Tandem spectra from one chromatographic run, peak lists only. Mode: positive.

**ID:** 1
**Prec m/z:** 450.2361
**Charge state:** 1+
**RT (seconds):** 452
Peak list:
105.0694:33
148.1112:212
209.1058:76
225.1010:141
253.0955:999
254.0988:37
285.1221:29
329.1472:36
$$$$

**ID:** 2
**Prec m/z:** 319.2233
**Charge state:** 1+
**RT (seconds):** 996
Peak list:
104.1041:425
109.0992:728
110.0826:692
110.9749:999
121.0625:429
129.0648:433
131.0843:833
149.1265:472
256.0973:493
302.1303:460
$$$$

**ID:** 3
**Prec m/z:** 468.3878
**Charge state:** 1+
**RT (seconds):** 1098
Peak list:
103.0737:79
107.0692:45
111.1140:99
117.0918:154
133.0846:999
169.9664:41
171.1147:63
177.1087:114
208.1253:64
305.1116:43
$$$$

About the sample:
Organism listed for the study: Environmental
MS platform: Agilent 6545 LC/Q-TOF
Treatment: Nicardipine
Medium: GAM medium
Study: Drug metabolism by the human gut microbiome
Keywords: Human microbiome, drug metabolism
MassIVE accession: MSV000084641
